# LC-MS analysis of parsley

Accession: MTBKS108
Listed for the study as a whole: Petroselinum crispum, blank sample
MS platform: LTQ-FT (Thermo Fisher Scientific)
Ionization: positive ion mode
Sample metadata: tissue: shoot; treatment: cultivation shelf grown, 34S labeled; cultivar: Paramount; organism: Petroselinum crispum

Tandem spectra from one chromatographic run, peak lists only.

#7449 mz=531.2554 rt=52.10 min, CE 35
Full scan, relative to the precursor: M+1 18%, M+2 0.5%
181.094 | 2; 233.164 | 2; 253.066 | 4; 271.110 | 3; 278.868 | 4; 283.311 | 4; 298.137 | 3; 384.335 | 10; 390.277 | 6; 393.351 | 2; 406.497 | 2; 434.240 | 2; 449.463 | 2; 450.423 | 2; 451.278 | 3; 468.213 | 4; 473.264 | 62; 487.323 | 7; 509.842 | 7; 513.356 | 100; 516.231 | 3; 522.396 | 2

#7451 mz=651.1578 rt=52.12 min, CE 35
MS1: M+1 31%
271.122 | 100; 403.164 | 2; 433.216 | 6; 475.221 | 4; 501.240 | 1; 519.135 | 65; 565.227 | 6; 607.089 | 1; 633.226 | 2

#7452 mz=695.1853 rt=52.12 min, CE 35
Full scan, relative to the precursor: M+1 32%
271.067 | 2; 272.133 | 1; 299.150 | 7; 300.215 | 1; 315.168 | 100; 357.267 | 1; 447.171 | 2; 477.190 | 5; 519.205 | 4; 545.266 | 1; 563.159 | 47; 609.198 | 7; 651.314 | 1; 662.364 | 1; 677.204 | 2

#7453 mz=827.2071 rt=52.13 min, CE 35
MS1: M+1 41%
271.090 | 49; 291.132 | 4; 309.139 | 2; 313.163 | 2; 433.160 | 6; 475.168 | 3; 501.213 | 1; 519.162 | 100; 520.130 | 3; 557.167 | 2; 561.259 | 2; 579.190 | 5; 651.210 | 4; 703.164 | 2; 741.110 | 3; 809.231 | 2

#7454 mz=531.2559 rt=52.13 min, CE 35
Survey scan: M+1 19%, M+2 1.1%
239.004 | 3; 244.953 | 2; 251.148 | 3; 261.229 | 16; 307.297 | 4; 367.210 | 2; 384.065 | 5; 384.759 | 3; 402.347 | 2; 410.224 | 2; 442.670 | 4; 447.403 | 2; 458.305 | 2; 473.330 | 70; 477.414 | 2; 485.290 | 5; 487.547 | 4; 489.335 | 3; 511.174 | 3; 513.352 | 100; 514.194 | 2; 522.751 | 2

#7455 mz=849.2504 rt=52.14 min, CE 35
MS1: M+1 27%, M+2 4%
271.022 | 43; 433.083 | 5; 519.227 | 100; 520.245 | 2; 547.168 | 1; 565.243 | 8; 583.324 | 9; 601.234 | 3; 696.504 | 1; 763.158 | 2; 787.201 | 21; 795.234 | 1; 805.297 | 3; 813.206 | 8; 830.610 | 7; 831.312 | 51

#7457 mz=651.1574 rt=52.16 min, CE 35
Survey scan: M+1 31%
271.094 | 100; 313.227 | 1; 403.229 | 2; 433.207 | 6; 475.221 | 4; 501.257 | 2; 519.172 | 67; 565.138 | 6; 633.284 | 1

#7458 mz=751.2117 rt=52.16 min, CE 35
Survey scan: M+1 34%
233.117 | 4; 271.114 | 79; 301.191 | 3; 313.146 | 2; 433.113 | 7; 463.125 | 1; 475.197 | 3; 501.173 | 2; 503.203 | 7; 519.178 | 100; 665.178 | 3; 733.211 | 1

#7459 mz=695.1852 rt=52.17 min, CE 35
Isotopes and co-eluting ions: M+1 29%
271.154 | 2; 299.123 | 7; 300.206 | 2; 315.152 | 100; 447.159 | 3; 477.191 | 4; 519.213 | 4; 545.284 | 1; 563.123 | 50; 609.148 | 7; 651.389 | 1; 662.285 | 2; 676.281 | 2; 677.277 | 2

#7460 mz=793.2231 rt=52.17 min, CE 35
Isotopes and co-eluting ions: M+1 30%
271.117 | 78; 313.142 | 1; 433.203 | 10; 475.190 | 4; 501.227 | 2; 519.154 | 100; 527.322 | 1; 545.281 | 5; 707.219 | 2; 774.571 | 1; 775.286 | 2

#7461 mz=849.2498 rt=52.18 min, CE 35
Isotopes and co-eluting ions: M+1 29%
271.060 | 37; 367.194 | 3; 433.069 | 5; 475.140 | 1; 501.197 | 1; 519.161 | 100; 520.256 | 1; 539.353 | 1; 547.380 | 3; 565.227 | 7; 583.229 | 8; 601.339 | 1; 762.504 | 1; 763.232 | 2; 787.262 | 18; 795.199 | 1; 805.381 | 2; 813.195 | 7; 831.223 | 60

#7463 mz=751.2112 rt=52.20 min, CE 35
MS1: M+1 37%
233.084 | 3; 271.071 | 78; 301.195 | 4; 313.174 | 1; 433.112 | 8; 463.186 | 2; 475.248 | 2; 501.277 | 1; 503.294 | 7; 519.178 | 100; 665.184 | 3; 689.272 | 1; 733.209 | 2

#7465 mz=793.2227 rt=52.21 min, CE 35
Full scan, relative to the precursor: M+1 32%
271.184 | 80; 433.162 | 10; 475.180 | 4; 501.235 | 2; 505.238 | 1; 519.126 | 100; 527.344 | 1; 545.268 | 5; 707.346 | 2; 775.256 | 4

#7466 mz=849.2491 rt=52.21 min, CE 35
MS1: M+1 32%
271.159 | 39; 367.260 | 1; 433.080 | 6; 474.999 | 1; 501.086 | 2; 519.214 | 100; 565.253 | 8; 583.386 | 6; 763.201 | 2; 787.194 | 20; 804.967 | 1; 813.198 | 8; 831.171 | 58

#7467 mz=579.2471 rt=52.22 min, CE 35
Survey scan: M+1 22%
168.077 | 2; 252.190 | 10; 301.140 | 2; 310.160 | 7; 327.172 | 1; 357.140 | 71; 375.284 | 1; 423.428 | 1; 431.371 | 2; 441.117 | 60; 459.203 | 29; 477.307 | 12; 495.277 | 5; 515.311 | 4; 543.262 | 12; 561.285 | 100

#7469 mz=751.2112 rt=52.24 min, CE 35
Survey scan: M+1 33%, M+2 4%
233.032 | 3; 271.116 | 75; 301.136 | 7; 313.190 | 2; 433.139 | 6; 463.131 | 3; 475.203 | 4; 485.287 | 1; 501.242 | 1; 503.278 | 7; 519.148 | 100; 665.184 | 4; 733.396 | 2

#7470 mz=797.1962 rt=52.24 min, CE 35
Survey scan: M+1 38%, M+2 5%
261.179 | 3; 271.108 | 51; 313.237 | 2; 403.206 | 1; 433.176 | 5; 475.269 | 3; 501.270 | 1; 519.128 | 100; 527.190 | 2; 549.279 | 4; 561.140 | 1; 651.233 | 4; 711.068 | 2; 778.259 | 2; 779.176 | 2

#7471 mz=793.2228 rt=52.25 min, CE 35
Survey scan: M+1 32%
271.087 | 79; 313.143 | 2; 433.227 | 10; 475.217 | 4; 501.236 | 2; 519.176 | 100; 527.307 | 1; 545.310 | 5; 707.273 | 3; 774.615 | 2; 775.354 | 2

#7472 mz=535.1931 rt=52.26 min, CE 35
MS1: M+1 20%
247.128 | 22; 287.128 | 88; 303.035 | 16; 328.999 | 11; 335.154 | 16; 342.174 | 13; 352.197 | 14; 359.384 | 10; 377.265 | 13; 382.790 | 36; 392.209 | 19; 404.424 | 15; 405.279 | 8; 439.763 | 9; 491.214 | 67; 491.835 | 24; 504.224 | 14; 508.589 | 20; 516.514 | 24; 517.340 | 100

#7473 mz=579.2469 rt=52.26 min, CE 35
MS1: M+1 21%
168.036 | 2; 252.072 | 11; 310.151 | 6; 327.222 | 1; 357.140 | 73; 375.148 | 1; 431.317 | 1; 441.189 | 56; 459.213 | 32; 477.213 | 13; 495.306 | 5; 515.314 | 2; 535.394 | 1; 543.118 | 10; 561.198 | 100; 561.871 | 1

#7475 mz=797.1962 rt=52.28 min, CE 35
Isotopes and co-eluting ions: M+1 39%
261.194 | 3; 271.087 | 53; 313.219 | 2; 403.276 | 1; 433.175 | 7; 475.243 | 3; 501.209 | 2; 519.186 | 100; 527.120 | 2; 549.136 | 5; 651.226 | 4; 711.231 | 2; 779.165 | 2

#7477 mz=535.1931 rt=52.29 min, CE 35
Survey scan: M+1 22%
167.017 | 22; 241.791 | 18; 263.104 | 57; 287.226 | 100; 312.364 | 36; 327.130 | 20; 359.431 | 19; 361.763 | 19; 403.391 | 25; 422.668 | 18; 437.353 | 16; 449.081 | 30; 460.209 | 20; 471.516 | 30; 477.035 | 46; 491.597 | 39; 498.485 | 13; 507.284 | 20; 516.491 | 15; 517.281 | 61; 520.213 | 16; 526.196 | 42

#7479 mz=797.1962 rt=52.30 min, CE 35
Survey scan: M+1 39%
261.173 | 3; 271.120 | 46; 272.191 | 1; 279.083 | 1; 313.240 | 1; 403.291 | 1; 433.211 | 5; 475.182 | 3; 501.176 | 1; 519.160 | 100; 520.257 | 4; 527.137 | 2; 549.199 | 5; 561.190 | 1; 651.151 | 4; 711.133 | 3; 779.114 | 2

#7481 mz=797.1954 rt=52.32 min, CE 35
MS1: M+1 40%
261.171 | 3; 271.107 | 50; 313.155 | 1; 403.233 | 1; 433.116 | 6; 475.198 | 2; 501.275 | 1; 519.172 | 100; 527.221 | 1; 549.249 | 5; 561.166 | 1; 651.136 | 4; 711.160 | 2; 778.979 | 2

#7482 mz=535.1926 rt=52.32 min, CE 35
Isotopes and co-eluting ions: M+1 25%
191.145 | 11; 263.303 | 44; 287.191 | 74; 357.389 | 7; 363.368 | 14; 405.083 | 46; 413.224 | 10; 417.892 | 10; 449.294 | 6; 477.257 | 16; 490.884 | 12; 491.536 | 38; 499.416 | 8; 504.457 | 10; 516.467 | 17; 517.316 | 100; 520.033 | 16; 523.428 | 21; 526.912 | 8

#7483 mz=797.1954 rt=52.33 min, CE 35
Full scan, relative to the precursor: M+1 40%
261.187 | 4; 271.120 | 45; 313.245 | 1; 403.239 | 1; 433.143 | 5; 475.184 | 3; 501.255 | 1; 519.127 | 100; 520.282 | 2; 527.185 | 2; 549.192 | 5; 561.185 | 1; 651.164 | 4; 711.040 | 3; 779.116 | 1

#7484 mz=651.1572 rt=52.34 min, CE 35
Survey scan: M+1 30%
271.111 | 100; 272.141 | 9; 403.265 | 2; 433.156 | 4; 475.189 | 4; 501.221 | 1; 519.144 | 68; 520.124 | 10; 565.118 | 7; 633.258 | 1

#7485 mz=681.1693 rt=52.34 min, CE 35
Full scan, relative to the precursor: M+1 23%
258.144 | 2; 286.064 | 9; 301.096 | 100; 433.241 | 2; 463.189 | 5; 505.155 | 3; 531.274 | 2; 549.135 | 51; 595.244 | 7; 648.434 | 2; 662.348 | 2; 663.217 | 2

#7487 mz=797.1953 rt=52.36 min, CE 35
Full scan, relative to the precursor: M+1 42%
261.202 | 3; 271.132 | 44; 313.252 | 1; 403.260 | 1; 433.245 | 6; 475.231 | 3; 501.220 | 1; 519.157 | 100; 520.293 | 2; 527.127 | 2; 549.156 | 5; 561.238 | 1; 651.196 | 4; 711.130 | 3; 779.138 | 2

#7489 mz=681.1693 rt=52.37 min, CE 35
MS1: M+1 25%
258.150 | 3; 286.179 | 9; 301.118 | 100; 343.194 | 1; 433.297 | 2; 463.188 | 5; 505.217 | 4; 531.245 | 2; 549.138 | 56; 595.209 | 7; 662.302 | 2; 663.252 | 2

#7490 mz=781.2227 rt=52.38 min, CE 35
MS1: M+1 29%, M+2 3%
258.101 | 4; 286.163 | 7; 301.100 | 69; 463.159 | 9; 505.181 | 4; 531.238 | 1; 533.264 | 6; 549.174 | 100; 695.257 | 4; 748.541 | 1; 763.115 | 2

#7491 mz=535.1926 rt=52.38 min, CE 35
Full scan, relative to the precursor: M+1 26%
253.128 | 9; 263.181 | 26; 264.264 | 9; 317.293 | 14; 327.181 | 8; 405.301 | 33; 406.230 | 29; 407.230 | 22; 419.264 | 8; 427.145 | 10; 450.319 | 10; 474.563 | 8; 482.923 | 28; 483.945 | 17; 492.282 | 10; 493.144 | 32; 494.910 | 9; 507.361 | 9; 508.248 | 9; 515.099 | 27; 518.207 | 100; 527.211 | 19

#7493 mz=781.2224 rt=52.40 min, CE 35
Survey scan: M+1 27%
258.091 | 4; 286.178 | 8; 301.126 | 71; 343.236 | 1; 463.165 | 10; 505.146 | 4; 531.230 | 2; 533.312 | 5; 549.123 | 100; 695.104 | 5; 748.234 | 1; 763.247 | 2

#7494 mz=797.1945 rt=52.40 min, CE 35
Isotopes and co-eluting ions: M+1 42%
261.131 | 3; 262.120 | 2; 271.106 | 45; 272.153 | 29; 273.030 | 2; 313.129 | 1; 433.146 | 3; 434.133 | 5; 475.230 | 1; 476.203 | 3; 519.174 | 60; 520.182 | 100; 521.284 | 9; 527.088 | 1; 528.191 | 2; 549.234 | 2; 550.181 | 7; 562.298 | 1; 651.366 | 2; 652.255 | 4; 712.211 | 4; 780.138 | 3

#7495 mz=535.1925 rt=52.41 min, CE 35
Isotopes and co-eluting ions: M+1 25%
263.117 | 33; 288.361 | 17; 299.049 | 18; 345.119 | 15; 381.380 | 35; 383.301 | 23; 399.214 | 19; 413.199 | 10; 427.103 | 13; 432.299 | 21; 487.126 | 8; 492.433 | 12; 500.423 | 26; 513.942 | 23; 517.286 | 71; 518.389 | 100

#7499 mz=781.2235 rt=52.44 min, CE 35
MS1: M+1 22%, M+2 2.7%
258.156 | 5; 286.136 | 8; 301.117 | 67; 343.234 | 2; 463.088 | 8; 505.245 | 4; 531.250 | 2; 533.305 | 5; 549.136 | 100; 695.234 | 4; 748.464 | 1; 762.554 | 2; 763.331 | 2

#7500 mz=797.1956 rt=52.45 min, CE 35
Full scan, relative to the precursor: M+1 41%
261.048 | 3; 262.165 | 2; 271.092 | 45; 272.127 | 31; 273.218 | 3; 313.180 | 1; 403.280 | 2; 433.207 | 4; 434.190 | 5; 475.275 | 1; 476.255 | 2; 519.189 | 59; 520.170 | 100; 521.179 | 15; 528.155 | 2; 549.177 | 2; 550.185 | 7; 551.306 | 2; 651.139 | 1; 652.242 | 4; 712.064 | 4; 780.230 | 3

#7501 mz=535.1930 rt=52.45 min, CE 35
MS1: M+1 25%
186.160 | 17; 314.914 | 19; 329.230 | 11; 411.304 | 15; 422.438 | 13; 446.207 | 11; 480.355 | 20; 486.711 | 24; 490.202 | 13; 492.231 | 40; 499.491 | 14; 504.195 | 18; 508.416 | 13; 517.191 | 31; 518.369 | 100

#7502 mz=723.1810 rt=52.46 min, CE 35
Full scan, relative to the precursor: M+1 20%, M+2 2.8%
258.117 | 4; 271.108 | 1; 272.194 | 2; 286.140 | 14; 301.125 | 100; 463.092 | 2; 475.390 | 2; 505.233 | 3; 531.266 | 2; 549.157 | 23; 637.252 | 10; 679.332 | 2; 704.466 | 2; 705.251 | 2

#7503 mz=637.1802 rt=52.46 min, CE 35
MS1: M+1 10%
258.098 | 1; 286.176 | 7; 301.100 | 100; 343.231 | 1; 433.243 | 2; 487.152 | 1; 505.130 | 63; 618.289 | 5; 619.400 | 5

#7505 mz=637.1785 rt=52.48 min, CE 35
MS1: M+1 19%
286.166 | 7; 301.129 | 100; 343.239 | 1; 433.221 | 2; 505.114 | 62; 618.287 | 5; 619.382 | 5

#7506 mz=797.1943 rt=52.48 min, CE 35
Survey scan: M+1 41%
261.087 | 3; 262.125 | 2; 271.110 | 48; 272.144 | 28; 273.155 | 4; 404.386 | 2; 433.179 | 4; 434.198 | 5; 475.196 | 1; 476.229 | 2; 501.357 | 2; 519.202 | 55; 520.177 | 100; 521.146 | 19; 527.278 | 1; 528.304 | 2; 549.168 | 2; 550.235 | 8; 551.263 | 2; 652.179 | 4; 712.239 | 4; 780.286 | 3

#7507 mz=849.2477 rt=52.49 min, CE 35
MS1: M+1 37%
271.165 | 39; 272.128 | 3; 313.166 | 1; 433.052 | 6; 475.203 | 2; 519.181 | 100; 520.263 | 6; 561.266 | 1; 565.201 | 6; 583.284 | 7; 601.357 | 3; 786.721 | 2; 787.336 | 14; 795.367 | 1; 813.195 | 5; 831.182 | 43; 832.313 | 5

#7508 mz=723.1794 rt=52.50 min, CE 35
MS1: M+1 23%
258.164 | 4; 271.147 | 2; 286.070 | 12; 301.112 | 100; 343.133 | 1; 463.140 | 1; 475.057 | 1; 505.401 | 3; 531.134 | 2; 549.242 | 20; 637.130 | 10; 679.162 | 3; 704.386 | 2; 705.291 | 3

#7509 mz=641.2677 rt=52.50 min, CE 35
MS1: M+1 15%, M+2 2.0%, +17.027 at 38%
269.286 | 11; 303.146 | 95; 321.396 | 6; 339.114 | 100; 345.128 | 32; 411.210 | 7; 413.096 | 4; 465.384 | 24; 479.272 | 4; 524.418 | 5; 541.501 | 4; 547.424 | 5; 555.211 | 4; 578.412 | 4; 581.267 | 4; 597.398 | 25; 604.852 | 4; 609.129 | 18; 622.609 | 9; 623.369 | 48; 627.347 | 5; 632.124 | 6

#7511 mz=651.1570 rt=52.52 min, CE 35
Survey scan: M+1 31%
271.110 | 100; 313.150 | 1; 403.262 | 2; 433.131 | 5; 475.173 | 3; 501.260 | 1; 519.177 | 65; 565.210 | 6; 633.221 | 1

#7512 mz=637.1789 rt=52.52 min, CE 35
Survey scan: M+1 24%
258.163 | 1; 286.090 | 6; 301.112 | 100; 433.237 | 2; 487.237 | 2; 505.125 | 61; 618.264 | 3; 619.351 | 3

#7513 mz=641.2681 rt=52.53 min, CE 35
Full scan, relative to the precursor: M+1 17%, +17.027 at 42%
253.010 | 5; 302.108 | 13; 303.212 | 71; 321.110 | 6; 339.241 | 100; 345.082 | 22; 401.344 | 5; 409.481 | 6; 446.229 | 5; 459.181 | 8; 477.212 | 6; 517.364 | 8; 541.792 | 6; 555.249 | 7; 581.328 | 7; 597.417 | 13; 603.466 | 12; 607.532 | 5; 622.445 | 28; 623.241 | 47; 631.960 | 19; 633.512 | 6

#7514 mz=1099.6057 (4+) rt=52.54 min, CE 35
563.433 | 10; 691.625 | 11; 818.497 | 9; 824.455 | 10; 895.531 | 12; 982.602 | 26; 1015.415 | 16; 1053.188 | 52; 1072.244 | 25; 1132.896 | 100; 1138.990 | 37; 1161.886 | 11; 1167.941 | 65; 1185.622 | 40; 1191.595 | 31; 1226.927 | 27; 1235.830 | 57; 1278.011 | 10; 1278.757 | 89; 1327.640 | 53; 1365.377 | 92; 1408.094 | 80

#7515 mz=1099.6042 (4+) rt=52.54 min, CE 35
563.499 | 11; 818.587 | 11; 824.596 | 13; 895.613 | 14; 982.681 | 22; 1015.632 | 19; 1053.402 | 53; 1072.426 | 26; 1133.204 | 100; 1139.167 | 30; 1168.162 | 69; 1185.825 | 48; 1191.765 | 31; 1227.120 | 21; 1236.014 | 48; 1278.318 | 19; 1278.955 | 84; 1327.957 | 49; 1364.997 | 18; 1365.693 | 93; 1407.807 | 19; 1408.443 | 64

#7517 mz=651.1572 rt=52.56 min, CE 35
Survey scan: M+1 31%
271.134 | 100; 313.148 | 1; 403.199 | 2; 433.211 | 5; 475.185 | 4; 501.262 | 1; 519.179 | 63; 565.182 | 6; 633.263 | 1

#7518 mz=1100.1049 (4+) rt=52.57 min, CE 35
824.614 | 16; 895.671 | 14; 982.662 | 29; 1015.382 | 18; 1053.174 | 58; 1072.279 | 32; 1132.808 | 100; 1138.823 | 45; 1161.932 | 15; 1167.778 | 33; 1168.450 | 29; 1185.577 | 61; 1191.576 | 41; 1226.752 | 15; 1227.578 | 13; 1235.795 | 52; 1278.337 | 57; 1278.952 | 49; 1327.561 | 58; 1364.914 | 21; 1365.556 | 87; 1407.999 | 87

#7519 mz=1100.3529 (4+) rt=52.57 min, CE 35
982.658 | 22; 1015.744 | 16; 1053.559 | 43; 1072.633 | 28; 1132.680 | 25; 1133.321 | 65; 1138.868 | 18; 1139.568 | 15; 1167.927 | 41; 1168.564 | 30; 1185.531 | 24; 1186.189 | 25; 1191.938 | 23; 1227.115 | 18; 1235.911 | 40; 1236.523 | 21; 1278.659 | 80; 1279.427 | 17; 1327.929 | 60; 1365.692 | 100; 1408.206 | 60; 1408.874 | 17

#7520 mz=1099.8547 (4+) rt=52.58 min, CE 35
563.426 | 15; 691.523 | 8; 824.541 | 9; 895.630 | 16; 982.637 | 26; 1015.446 | 20; 1053.068 | 38; 1072.084 | 31; 1132.774 | 93; 1138.845 | 26; 1161.756 | 9; 1167.853 | 64; 1185.448 | 43; 1191.582 | 19; 1226.690 | 18; 1235.908 | 64; 1239.790 | 7; 1241.434 | 7; 1278.466 | 85; 1327.419 | 54; 1365.215 | 100; 1407.897 | 84

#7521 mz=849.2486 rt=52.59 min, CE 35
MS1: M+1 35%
271.128 | 41; 367.152 | 1; 433.094 | 5; 475.165 | 2; 519.231 | 100; 565.083 | 4; 583.297 | 7; 601.272 | 4; 787.317 | 11; 805.145 | 1; 813.281 | 6; 830.587 | 3; 831.213 | 29

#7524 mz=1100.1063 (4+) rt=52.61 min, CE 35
563.539 | 12; 691.593 | 9; 824.586 | 16; 895.661 | 14; 966.433 | 10; 982.634 | 28; 1015.448 | 19; 1053.220 | 58; 1072.250 | 26; 1132.871 | 99; 1138.914 | 30; 1161.973 | 15; 1168.088 | 70; 1185.554 | 53; 1191.588 | 37; 1227.054 | 27; 1235.842 | 54; 1278.566 | 100; 1327.122 | 10; 1327.748 | 52; 1365.292 | 94; 1408.001 | 80

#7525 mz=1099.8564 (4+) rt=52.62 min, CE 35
563.486 | 10; 691.633 | 10; 824.570 | 10; 895.655 | 13; 966.382 | 10; 982.759 | 20; 1015.295 | 20; 1053.214 | 52; 1072.176 | 26; 1132.801 | 100; 1138.730 | 28; 1161.795 | 10; 1167.830 | 81; 1185.538 | 43; 1191.540 | 28; 1226.947 | 12; 1235.701 | 61; 1277.961 | 12; 1278.574 | 75; 1327.535 | 50; 1365.225 | 95; 1408.027 | 64

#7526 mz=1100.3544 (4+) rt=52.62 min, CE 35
895.590 | 13; 982.582 | 26; 1015.596 | 15; 1052.981 | 12; 1053.649 | 25; 1072.446 | 32; 1133.085 | 100; 1139.253 | 19; 1167.904 | 46; 1168.583 | 26; 1185.808 | 52; 1191.575 | 22; 1192.234 | 11; 1227.477 | 16; 1235.528 | 16; 1236.333 | 48; 1278.652 | 65; 1279.297 | 30; 1327.736 | 47; 1364.824 | 12; 1365.628 | 91; 1408.276 | 72

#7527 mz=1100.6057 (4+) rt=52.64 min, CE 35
563.469 | 12; 824.579 | 10; 895.546 | 13; 982.649 | 26; 1015.606 | 15; 1053.453 | 47; 1072.523 | 28; 1133.193 | 82; 1139.225 | 32; 1162.170 | 12; 1168.176 | 71; 1185.998 | 36; 1191.874 | 36; 1227.060 | 19; 1236.175 | 59; 1278.342 | 24; 1279.069 | 75; 1327.483 | 17; 1328.092 | 43; 1365.643 | 100; 1408.196 | 66; 1408.865 | 16

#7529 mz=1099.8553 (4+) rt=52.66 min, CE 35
563.512 | 10; 691.466 | 8; 824.570 | 11; 895.609 | 10; 966.208 | 11; 982.578 | 20; 1015.406 | 19; 1053.136 | 50; 1072.157 | 27; 1132.824 | 69; 1138.701 | 26; 1161.851 | 9; 1167.874 | 57; 1185.525 | 41; 1191.492 | 37; 1226.667 | 15; 1235.777 | 57; 1239.770 | 7; 1278.565 | 100; 1327.531 | 52; 1365.251 | 83; 1407.900 | 76

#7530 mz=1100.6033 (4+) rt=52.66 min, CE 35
563.438 | 12; 824.566 | 12; 895.581 | 13; 982.710 | 23; 1015.667 | 18; 1053.438 | 53; 1072.441 | 30; 1133.263 | 97; 1138.833 | 19; 1139.516 | 20; 1167.724 | 11; 1168.336 | 65; 1185.912 | 48; 1192.009 | 30; 1227.673 | 19; 1236.206 | 68; 1278.282 | 11; 1279.084 | 99; 1327.959 | 67; 1365.153 | 17; 1365.798 | 100; 1408.401 | 91

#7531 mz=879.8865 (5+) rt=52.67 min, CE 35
563.518 | 20; 761.855 | 18; 790.194 | 29; 804.667 | 40; 817.948 | 16; 818.566 | 83; 821.766 | 34; 824.430 | 18; 850.129 | 76; 889.627 | 35; 917.455 | 37; 966.540 | 49; 982.624 | 16; 996.121 | 100; 1015.617 | 41; 1024.398 | 69; 1053.289 | 42; 1056.345 | 31; 1095.268 | 74; 1139.027 | 29; 1167.991 | 20; 1327.746 | 19

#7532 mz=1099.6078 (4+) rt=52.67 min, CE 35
563.535 | 12; 818.227 | 17; 966.384 | 15; 980.549 | 10; 981.615 | 8; 982.674 | 14; 1015.276 | 29; 1052.996 | 56; 1072.253 | 28; 1132.790 | 91; 1138.692 | 61; 1167.882 | 79; 1177.320 | 8; 1185.459 | 27; 1191.484 | 43; 1226.888 | 11; 1235.682 | 59; 1277.789 | 28; 1278.492 | 100; 1327.431 | 49; 1364.971 | 92; 1407.555 | 43
